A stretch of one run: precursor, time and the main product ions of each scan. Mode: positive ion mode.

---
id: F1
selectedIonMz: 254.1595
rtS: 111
x: [119.0342, 170.9617, 174.9642, 184.9846, 185.9380, 189.9203, 195.1111, 199.9356, 213.9159, 219.8908, 230.9843, 234.9359, 254.1573]
RelativeIntensity: [13, 6, 10, 5, 18, 12, 73, 11, 5, 8, 8, 7, 100]

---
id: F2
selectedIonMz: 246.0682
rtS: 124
x: [98.0214, 116.0716, 127.1172, 138.9867, 147.0485, 161.0959, 187.0000, 187.0565, 201.1226, 202.0090, 203.0136, 229.1199, 246.0690]
RelativeIntensity: [38, 29, 24, 24, 49, 27, 32, 39, 60, 35, 28, 29, 100]

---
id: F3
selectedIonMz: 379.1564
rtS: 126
x: [123.9966, 145.0537, 173.0687, 206.1057, 207.0468, 212.9123, 217.1026, 221.0403, 227.0742, 237.0631, 242.0645, 265.0625, 275.0866, 291.9366, 313.9320, 331.2278, 332.1746, 334.1467, 337.9771, 341.1747, 347.9807, 353.0610, 355.0664, 377.1073, 377.1929, 379.1570]
RelativeIntensity: [4, 6, 5, 5, 4, 5, 11, 5, 4, 7, 7, 10, 7, 5, 7, 5, 6, 3, 7, 9, 4, 5, 4, 4, 5, 100]

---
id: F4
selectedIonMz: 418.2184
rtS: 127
x: [86.0926, 107.0592, 132.0116, 134.0693, 156.0817, 178.0923, 180.0439, 180.0770, 181.0485, 222.1220, 244.0479, 273.0886, 283.1409, 288.0898, 297.0836, 301.0899, 301.1592, 302.0913, 309.0018, 318.1024, 353.1952, 355.1801, 363.9320, 370.1436, 372.2133, 373.2146, 403.1284, 418.2177]
RelativeIntensity: [5, 5, 4, 7, 4, 4, 4, 14, 4, 4, 4, 5, 4, 5, 7, 4, 4, 4, 5, 4, 4, 5, 6, 3, 23, 7, 4, 100]

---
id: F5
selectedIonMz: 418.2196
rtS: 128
x: [134.0723, 136.0887, 165.0558, 178.1669, 180.0751, 181.0454, 193.0461, 253.0067, 256.0316, 260.0664, 268.1681, 288.1033, 306.9052, 308.1393, 355.1904, 372.2186, 376.9402, 384.0842, 418.2188]
RelativeIntensity: [21, 7, 5, 8, 12, 4, 8, 5, 5, 5, 12, 5, 7, 8, 8, 8, 5, 5, 100]

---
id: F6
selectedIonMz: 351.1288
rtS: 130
x: [87.0536, 89.0580, 106.0661, 113.9824, 115.0790, 133.0550, 148.0700, 176.0733, 189.0378, 193.0997, 215.0815, 220.0866, 243.1330, 251.0283, 251.1075, 271.1350, 292.0999, 306.0244, 329.8670, 338.9352, 349.1316]
RelativeIntensity: [8, 11, 9, 9, 9, 8, 15, 35, 7, 100, 5, 10, 9, 6, 9, 7, 17, 6, 13, 9, 6]

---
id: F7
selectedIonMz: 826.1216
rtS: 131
x: [188.0706, 189.0747, 205.0964, 206.1019, 413.9713, 477.9891, 540.0071, 622.0289, 623.0322]
RelativeIntensity: [18, 5, 23, 3, 3, 4, 6, 100, 13]

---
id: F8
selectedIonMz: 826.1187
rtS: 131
x: [146.0592, 188.0696, 205.0963, 206.1027, 540.0024, 622.0285, 623.0300]
RelativeIntensity: [4, 19, 33, 4, 6, 100, 16]

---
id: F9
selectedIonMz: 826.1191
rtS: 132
x: [146.0599, 188.0700, 205.0967, 540.0048, 622.0281, 623.0326]
RelativeIntensity: [5, 28, 23, 7, 100, 12]

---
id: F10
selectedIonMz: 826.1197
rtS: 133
x: [146.0593, 188.0699, 205.0972, 540.0065, 622.0294, 623.0333]
RelativeIntensity: [5, 22, 28, 6, 100, 11]

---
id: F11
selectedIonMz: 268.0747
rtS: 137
x: [84.0847, 87.0421, 88.0365, 89.0603, 103.0382, 103.0747, 119.0674, 120.0778, 121.0874, 133.0866, 140.9643, 143.0827, 156.0758, 166.0185, 166.0842, 181.0418, 182.0455, 183.0380, 191.0931, 200.1001, 207.1232, 235.1125, 253.1301, 257.9250, 268.0739]
RelativeIntensity: [6, 3, 3, 3, 14, 4, 5, 5, 5, 15, 3, 4, 4, 6, 5, 100, 8, 12, 7, 3, 13, 10, 50, 4, 75]

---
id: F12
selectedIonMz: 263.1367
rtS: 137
x: [86.0956, 132.1004, 133.1042, 261.1307, 263.1351]
RelativeIntensity: [6, 11, 4, 100, 32]

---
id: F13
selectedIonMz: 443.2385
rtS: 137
x: [118.0670, 131.0839, 133.0831, 135.1159, 136.0744, 138.1818, 146.0608, 170.0598, 177.0968, 188.0708, 189.0712, 203.0646, 205.0950, 206.0981, 215.0692, 235.0766, 239.1464, 240.0874, 241.1398, 251.9344, 261.1223, 277.0977, 287.0717, 290.0849, 356.9774, 396.0547, 413.0980, 441.2535]
RelativeIntensity: [7, 6, 6, 4, 5, 8, 8, 4, 5, 100, 11, 6, 45, 7, 5, 4, 25, 6, 4, 4, 4, 6, 4, 4, 7, 5, 5, 4]

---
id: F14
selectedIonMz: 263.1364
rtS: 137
x: [132.1022, 261.1299, 263.1349]
RelativeIntensity: [11, 100, 37]

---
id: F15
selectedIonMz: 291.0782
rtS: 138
x: [104.0539, 132.0102, 132.0647, 132.0980, 133.0176, 144.9470, 145.0584, 161.0385, 163.8423, 175.0580, 177.0404, 181.0352, 189.0352, 201.0813, 203.0731, 217.0234, 217.1005, 231.0856, 237.0450, 273.0885, 273.1331, 275.1087, 289.0883, 291.0793]
RelativeIntensity: [4, 4, 3, 6, 4, 4, 4, 3, 4, 4, 4, 4, 3, 3, 3, 4, 4, 6, 3, 3, 4, 4, 100, 48]

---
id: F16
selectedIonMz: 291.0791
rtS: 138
x: [231.0838, 239.0835, 289.0890]
RelativeIntensity: [4, 4, 100]

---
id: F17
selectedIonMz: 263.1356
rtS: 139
x: [132.0961, 133.1084, 259.0701, 261.0967, 261.1307, 263.1370]
RelativeIntensity: [4, 5, 3, 6, 100, 46]

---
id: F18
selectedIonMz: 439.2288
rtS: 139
x: [112.0769, 141.9539, 142.0509, 142.0788, 159.0965, 170.9879, 186.1154, 187.1434, 189.1174, 207.0775, 212.9144, 213.1200, 223.0656, 223.1006, 231.0218, 241.0988, 275.0516, 277.1430, 277.9057, 288.1378, 294.1111, 367.1227, 387.1294, 401.7534, 429.0471, 437.0175, 437.1676, 439.2289]
RelativeIntensity: [14, 7, 8, 8, 8, 8, 8, 10, 9, 7, 8, 8, 8, 8, 7, 7, 12, 9, 8, 6, 7, 6, 14, 7, 13, 7, 9, 100]

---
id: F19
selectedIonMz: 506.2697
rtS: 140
x: [117.0536, 133.0161, 134.0681, 147.1135, 152.1697, 180.0785, 182.0901, 267.1163, 272.0905, 274.9369, 291.0717, 295.1214, 310.1800, 327.1511, 328.0415, 331.1658, 356.0897, 413.1007, 413.1585, 424.5127, 427.1861, 445.2609, 460.2575, 462.2964, 463.2363, 504.2027, 504.2334, 506.2696]
RelativeIntensity: [6, 5, 11, 5, 8, 10, 9, 5, 5, 4, 7, 5, 5, 6, 8, 7, 5, 5, 6, 5, 7, 6, 12, 5, 5, 5, 7, 100]

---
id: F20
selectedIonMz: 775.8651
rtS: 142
x: [92.0700, 374.9774, 451.8343, 455.8158, 466.8305, 510.8645, 524.8835, 528.8699, 578.7589, 579.7440, 626.7785, 634.7822, 652.7850, 656.7873, 657.3715, 725.8514, 737.3502, 743.8525, 745.8580, 748.8457, 754.8527, 757.8564, 758.3563, 758.8583, 766.8573, 767.3613, 767.8542, 775.8656]
RelativeIntensity: [24, 20, 28, 20, 17, 21, 17, 23, 17, 20, 21, 41, 51, 18, 20, 23, 20, 16, 26, 27, 20, 92, 45, 19, 100, 44, 41, 71]

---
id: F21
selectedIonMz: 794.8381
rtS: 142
x: [155.9967, 257.9362, 274.0480, 303.1005, 411.8286, 441.8909, 484.8300, 492.7837, 500.8215, 528.8823, 584.8243, 602.8620, 627.8303, 634.7841, 652.7910, 653.7885, 658.1267, 664.3428, 668.7411, 683.7651, 685.3718, 723.3821, 725.8436, 730.8868, 731.3741, 786.8544, 788.3729, 794.8408]
RelativeIntensity: [10, 6, 7, 7, 11, 7, 7, 6, 7, 17, 8, 6, 8, 11, 24, 9, 7, 6, 7, 6, 6, 6, 7, 30, 10, 8, 8, 100]

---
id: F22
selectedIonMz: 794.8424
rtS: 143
x: [166.8648, 298.9431, 302.9073, 323.0487, 326.9577, 329.9173, 431.0157, 467.7901, 473.9381, 503.8225, 516.8364, 528.8728, 537.8821, 546.8311, 574.8787, 585.9340, 587.7348, 601.9314, 602.8303, 612.3845, 652.7899, 656.8003, 664.8475, 675.9009, 686.7526, 730.8765, 731.3947, 794.8391]
RelativeIntensity: [7, 7, 9, 8, 6, 7, 7, 7, 6, 7, 10, 14, 6, 7, 6, 6, 11, 6, 11, 6, 28, 10, 7, 7, 6, 19, 8, 100]

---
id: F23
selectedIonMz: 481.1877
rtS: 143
x: [115.0857, 128.0509, 135.0899, 176.0692, 206.0768, 242.9765, 285.0913, 305.1572, 305.7191, 306.1621, 307.1653, 308.1585, 318.1320, 327.1709, 392.2006, 394.1971, 395.0216, 417.1897, 421.1222, 461.1870, 478.2577, 481.1851]
RelativeIntensity: [4, 4, 4, 4, 4, 8, 5, 100, 4, 15, 11, 4, 4, 7, 7, 3, 4, 4, 3, 5, 5, 53]

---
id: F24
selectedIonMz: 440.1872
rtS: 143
x: [120.0801, 121.0839, 126.0554, 171.0713, 181.0635, 189.0867, 199.0671, 207.1146, 217.0839, 223.1069, 224.1076, 300.1336, 310.1333, 318.1417, 327.2071, 328.1268, 329.1296, 346.1396, 347.1432, 349.1823, 364.1501, 403.1556, 421.1702, 422.1733, 440.1812]
RelativeIntensity: [100, 8, 8, 7, 4, 3, 8, 9, 8, 44, 7, 9, 9, 5, 4, 4, 4, 15, 5, 6, 8, 4, 22, 7, 10]

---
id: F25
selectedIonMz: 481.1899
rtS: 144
x: [133.0987, 141.0155, 146.0528, 151.0616, 169.0828, 204.0551, 237.0579, 257.0844, 271.0138, 284.1782, 288.3354, 293.1359, 302.0980, 305.1577, 306.1620, 316.0946, 317.1266, 321.0906, 347.1685, 359.0784, 437.2389, 477.9887, 478.2446, 481.1897]
RelativeIntensity: [5, 5, 8, 8, 4, 7, 4, 8, 8, 6, 5, 8, 6, 81, 18, 6, 7, 4, 4, 5, 5, 6, 5, 100]

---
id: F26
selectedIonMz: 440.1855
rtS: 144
x: [88.0033, 98.0617, 117.0676, 120.0802, 121.0831, 126.0579, 159.1165, 172.0792, 184.1571, 189.0879, 199.0670, 207.1127, 217.0805, 223.1053, 235.1053, 310.1266, 310.1544, 318.1489, 328.1222, 346.1391, 348.1505, 349.1839, 364.1503, 375.1639, 395.1337, 421.1758, 422.1929, 440.1834]
RelativeIntensity: [5, 4, 4, 100, 9, 7, 4, 7, 4, 8, 6, 22, 15, 43, 6, 4, 6, 11, 13, 30, 4, 11, 6, 4, 4, 8, 6, 11]

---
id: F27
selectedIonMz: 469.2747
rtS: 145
x: [87.0432, 89.0569, 103.0427, 110.0939, 125.0019, 133.0844, 139.0471, 141.0988, 154.0034, 161.0629, 163.0266, 198.0858, 207.0478, 213.1207, 215.1072, 233.0679, 244.0663, 305.1693, 332.1088, 393.2091, 423.2235, 426.1516, 447.2090, 451.1967, 452.1981, 453.2018, 467.2107, 469.2772]
RelativeIntensity: [6, 9, 9, 8, 13, 22, 6, 6, 7, 29, 6, 6, 6, 17, 6, 7, 8, 6, 7, 65, 6, 7, 7, 75, 23, 7, 35, 100]

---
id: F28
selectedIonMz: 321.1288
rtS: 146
x: [261.1317, 319.1353, 321.1306]
RelativeIntensity: [8, 100, 48]

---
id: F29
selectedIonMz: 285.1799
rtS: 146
x: [89.0587, 90.0622, 133.0851, 134.0883, 177.1111, 178.1153, 195.1226, 196.1256, 239.1482, 283.1749, 285.1804]
RelativeIntensity: [100, 15, 73, 22, 23, 12, 5, 5, 6, 44, 8]

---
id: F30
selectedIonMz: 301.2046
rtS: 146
x: [89.0589, 133.0853, 177.1115, 195.1212, 283.1745, 284.1781]
RelativeIntensity: [22, 26, 12, 3, 100, 13]

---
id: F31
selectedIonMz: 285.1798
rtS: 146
x: [89.0588, 90.0622, 107.0694, 133.0846, 134.0882, 177.1100, 178.1148, 195.1201, 239.1496, 283.1742, 285.1794]
RelativeIntensity: [100, 19, 4, 87, 31, 27, 14, 4, 3, 40, 7]

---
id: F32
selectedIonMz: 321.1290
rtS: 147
x: [261.1292, 319.1359, 321.1329]
RelativeIntensity: [5, 100, 14]

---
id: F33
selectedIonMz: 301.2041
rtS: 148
x: [89.0590, 133.0850, 177.1112, 195.1222, 239.1464, 283.1740, 284.1774]
RelativeIntensity: [28, 32, 14, 3, 3, 100, 15]

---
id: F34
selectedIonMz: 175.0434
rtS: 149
x: [86.0949, 99.0777, 100.0280, 113.0366, 119.0339, 128.0164, 129.1019, 133.0164, 133.0335, 141.0478, 142.0338, 146.0407, 155.0460, 158.0006, 165.0697, 170.0508, 175.0419]
RelativeIntensity: [5, 5, 5, 5, 5, 8, 4, 5, 5, 6, 5, 34, 35, 3, 8, 6, 100]

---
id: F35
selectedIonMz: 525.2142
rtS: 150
x: [89.0572, 172.0973, 210.0501, 285.0939, 349.1817, 350.1851, 511.1057, 522.2651, 525.2168]
RelativeIntensity: [4, 4, 4, 3, 100, 19, 4, 4, 62]

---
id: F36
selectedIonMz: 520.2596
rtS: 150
x: [133.0840, 149.0302, 284.2066, 319.1414, 323.0681, 327.2021, 328.1978, 329.8477, 341.0732, 349.0915, 349.1825, 350.1753, 351.0967, 388.1461, 391.1138, 419.1855, 420.2282, 437.2355, 438.2314, 470.5299, 499.1772, 501.1505, 504.1926, 517.2014, 517.2788, 518.1555, 518.2102, 520.2620]
RelativeIntensity: [31, 8, 6, 6, 6, 100, 12, 6, 6, 10, 41, 6, 6, 6, 9, 6, 8, 49, 12, 7, 9, 7, 6, 49, 9, 14, 20, 22]

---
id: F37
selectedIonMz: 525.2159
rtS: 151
x: [146.8098, 282.1666, 330.1166, 349.1832, 350.1921, 442.1642, 522.2606, 525.2155]
RelativeIntensity: [4, 3, 3, 100, 21, 3, 4, 70]

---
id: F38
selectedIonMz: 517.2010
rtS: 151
x: [122.0671, 133.0811, 171.0583, 177.1140, 203.0996, 203.9406, 227.1205, 241.1007, 255.1104, 286.1584, 327.1981, 341.1810, 412.1046, 419.2263, 437.1548, 437.2361, 438.2338, 439.2514, 442.9599, 459.0869, 474.4494, 497.2200, 499.1941, 514.0255, 514.3035, 515.1755, 515.2296, 517.2034]
RelativeIntensity: [2, 3, 2, 4, 2, 2, 3, 2, 2, 2, 9, 8, 2, 10, 4, 46, 7, 2, 2, 2, 2, 2, 16, 3, 6, 2, 3, 100]

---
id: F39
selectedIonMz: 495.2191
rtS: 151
x: [119.0594, 124.9982, 133.0847, 141.0671, 169.0267, 170.0403, 177.1092, 197.1244, 202.0716, 215.1773, 217.0197, 221.1366, 225.0760, 239.9950, 257.0785, 262.0860, 289.0411, 301.1023, 353.2039, 354.0350, 364.0578, 375.1842, 389.1440, 407.1633, 415.9705, 449.2591, 456.0575, 495.2177]
RelativeIntensity: [6, 41, 18, 4, 26, 7, 5, 5, 6, 7, 4, 5, 9, 5, 17, 8, 6, 8, 6, 5, 4, 4, 4, 5, 7, 5, 5, 100]

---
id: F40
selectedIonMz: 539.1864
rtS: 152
x: [194.0912, 198.0532, 219.1259, 233.0683, 246.1550, 251.0831, 253.1032, 277.0905, 305.1506, 305.1814, 344.1060, 362.1066, 363.1677, 364.0919, 364.1660, 365.1501, 412.0836, 437.2387, 438.1913, 438.2427, 439.2439, 444.0519, 449.9929, 455.1039, 467.5515, 536.1802, 536.2578, 539.1851]
RelativeIntensity: [2, 3, 3, 3, 3, 2, 3, 2, 2, 3, 4, 3, 25, 3, 5, 7, 2, 32, 2, 7, 5, 4, 2, 3, 4, 2, 3, 100]

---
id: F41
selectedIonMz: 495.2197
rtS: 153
x: [89.0577, 124.9990, 133.0401, 143.0855, 161.0815, 169.0252, 180.0814, 183.0770, 222.1024, 231.1413, 246.1098, 259.0463, 266.0507, 269.1569, 283.1095, 300.0839, 301.0580, 305.0865, 312.1429, 333.0833, 357.9902, 364.1433, 422.7172, 452.1955, 462.1021, 492.1451, 493.1714, 495.2208]
RelativeIntensity: [23, 48, 7, 7, 7, 9, 13, 19, 9, 9, 9, 7, 8, 8, 11, 11, 7, 9, 12, 7, 9, 17, 10, 11, 9, 11, 8, 100]

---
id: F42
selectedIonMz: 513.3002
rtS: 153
x: [101.0636, 124.9965, 210.9975, 213.1168, 240.1576, 247.2027, 280.9842, 286.1580, 301.1017, 309.9201, 322.0576, 347.0662, 349.1902, 353.0911, 389.1543, 421.1551, 437.0076, 437.2414, 442.0034, 495.1614, 495.2202, 495.2968, 496.1784, 496.2237, 499.1923, 511.1772, 511.2367, 513.3016]
RelativeIntensity: [8, 12, 5, 5, 6, 6, 6, 5, 10, 5, 5, 6, 5, 5, 6, 5, 6, 38, 6, 9, 79, 11, 8, 26, 8, 11, 35, 100]

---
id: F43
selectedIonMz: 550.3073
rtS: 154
x: [89.0602, 133.0854, 177.1124, 205.0920, 221.1360, 283.1781, 286.1173, 371.2273, 372.2331, 386.1303, 393.2119, 550.3045]
RelativeIntensity: [15, 21, 5, 6, 4, 4, 18, 100, 13, 3, 9, 64]

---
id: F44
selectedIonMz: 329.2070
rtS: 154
x: [89.0587, 90.0625, 133.0851, 134.0883, 177.1118, 178.1149, 221.1380, 239.1481, 283.1742, 327.2008, 329.2070]
RelativeIntensity: [94, 5, 100, 9, 41, 6, 8, 8, 8, 93, 4]

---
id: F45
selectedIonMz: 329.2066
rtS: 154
x: [89.0588, 90.0621, 133.0852, 134.0884, 177.1115, 178.1146, 221.1375, 239.1485, 283.1748, 327.2007, 329.2068]
RelativeIntensity: [93, 5, 100, 11, 41, 5, 9, 8, 9, 97, 5]

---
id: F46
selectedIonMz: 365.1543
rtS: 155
x: [207.0477, 233.0688, 251.0771, 277.1012, 305.1577, 363.1620, 365.1565]
RelativeIntensity: [2, 2, 3, 2, 5, 52, 100]

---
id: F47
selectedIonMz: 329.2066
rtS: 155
x: [89.0588, 90.0623, 133.0850, 134.0884, 177.1115, 178.1147, 221.1374, 239.1482, 283.1750, 327.2010, 329.2058]
RelativeIntensity: [87, 6, 99, 10, 43, 6, 9, 8, 8, 100, 5]

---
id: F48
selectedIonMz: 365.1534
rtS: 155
x: [305.1556, 363.1623, 365.1568]
RelativeIntensity: [12, 100, 40]

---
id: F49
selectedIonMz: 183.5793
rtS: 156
x: [113.0378, 119.0016, 126.0445, 135.0497, 139.0513, 141.9570, 145.0151, 148.0553, 153.9996, 160.0553, 161.0104, 161.0649, 163.0268, 181.0383]
RelativeIntensity: [5, 5, 8, 4, 43, 5, 13, 23, 3, 5, 4, 100, 18, 8]

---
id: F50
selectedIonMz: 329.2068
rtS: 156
x: [89.0587, 90.0614, 133.0851, 134.0889, 177.1117, 178.1152, 221.1379, 239.1481, 283.1747, 327.2007, 329.2066]
RelativeIntensity: [98, 6, 100, 9, 38, 5, 9, 8, 9, 95, 3]

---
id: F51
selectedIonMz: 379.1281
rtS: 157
x: [319.1340, 377.1418, 379.1314]
RelativeIntensity: [16, 100, 8]

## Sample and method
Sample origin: Homo sapiens
Instrument: maXis impact HD
Method: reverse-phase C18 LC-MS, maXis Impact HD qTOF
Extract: 90% ethanol-water
Material: stool (fecal swab)
Project: American Gut Phase 1 - Metabolomics
